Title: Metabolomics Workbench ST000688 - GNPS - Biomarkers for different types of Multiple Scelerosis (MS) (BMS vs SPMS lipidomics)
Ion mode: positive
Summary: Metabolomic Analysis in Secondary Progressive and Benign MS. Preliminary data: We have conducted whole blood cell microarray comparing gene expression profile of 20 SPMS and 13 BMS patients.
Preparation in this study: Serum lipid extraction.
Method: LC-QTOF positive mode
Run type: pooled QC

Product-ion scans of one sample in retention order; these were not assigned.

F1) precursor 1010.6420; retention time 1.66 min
INTENSE, above 50% of base peak at m/z 1010.647.
FAINT, below 15% at m/z 1007.876,1007.465,970.544,950.507,927.520,926.519,811.487,763.480,762.979,518.320,510.357,496.337,104.106.

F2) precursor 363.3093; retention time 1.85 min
INTENSE, above 50% of base peak at m/z 363.314,303.219,195.122.
MODERATE, 15-50% at m/z 321.226,251.047,133.087,89.062.
FAINT, below 15% at m/z 242.989,242.951,215.024,177.118,177.109,152.074,151.096,149.023,133.101,107.067.

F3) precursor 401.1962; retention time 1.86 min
INTENSE, above 50% of base peak at m/z 401.198.
FAINT, below 15% at m/z 383.333,359.189,343.190,341.188,341.178,341.098,319.194,317.195,299.190,284.265,283.262,281.180,200.143,185.132,85.035,85.029.

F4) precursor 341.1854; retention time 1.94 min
INTENSE, above 50% of base peak at m/z 341.187,281.247.
MODERATE, 15-50% at m/z 301.140,299.257,263.235.
FAINT, below 15% at m/z 323.252,281.173,245.228,229.039,175.150,155.142,152.059,147.115,125.134,121.103,83.086,81.071,67.056.

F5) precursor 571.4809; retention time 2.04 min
INTENSE, above 50% of base peak at m/z 372.231,371.227.
MODERATE, 15-50% at m/z 554.434,177.112,133.085,89.060.
FAINT, below 15% at m/z 512.283,511.199,455.138,328.203,327.201,283.176,265.165,222.140,221.138,178.115,134.088,90.063.

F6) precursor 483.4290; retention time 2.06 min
INTENSE, above 50% of base peak at m/z 284.178,283.175.
MODERATE, 15-50% at m/z 466.381,133.085,89.060.
FAINT, below 15% at m/z 239.147,196.125,195.122,184.070,178.114,177.111,134.088,104.107,90.063.

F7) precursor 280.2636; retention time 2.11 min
INTENSE, above 50% of base peak at m/z 150.025,149.022.
FAINT, below 15% at m/z 280.262,263.236,245.224,206.088,205.086,122.031,121.028,98.974.

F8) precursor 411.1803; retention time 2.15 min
INTENSE, above 50% of base peak at m/z 411.179,133.064.
FAINT, below 15% at m/z 351.206,328.179,310.169,304.693,296.182,277.105,215.101,213.089,135.082,105.069,79.057.

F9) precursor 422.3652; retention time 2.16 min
INTENSE, above 50% of base peak at m/z 239.149,195.122.
MODERATE, 15-50% at m/z 380.228,377.325,327.032,240.154,134.086,133.085,89.060.
FAINT, below 15% at m/z 362.224,255.231,178.120,177.114,151.097,149.018,133.067,90.061.

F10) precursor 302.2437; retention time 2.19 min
INTENSE, above 50% of base peak at m/z 302.243.
FAINT, below 15% at m/z 285.258,285.237,285.172,284.292,254.287,240.268,240.108,240.097,225.219,217.193,184.071,180.976,60.045,55.058.

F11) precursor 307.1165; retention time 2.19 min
INTENSE, above 50% of base peak at m/z 307.117,133.064.
FAINT, below 15% at m/z 290.278,290.220,228.201,191.179,135.082,127.044,123.117,111.042,109.099,105.070,93.035,83.048,79.054,69.034,67.053,55.057.

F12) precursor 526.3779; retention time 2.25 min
INTENSE, above 50% of base peak at m/z 526.376.
MODERATE, 15-50% at m/z 186.076,185.075,184.072.
FAINT, below 15% at m/z 509.406,509.184,508.365,327.201,133.084,124.999,86.097.
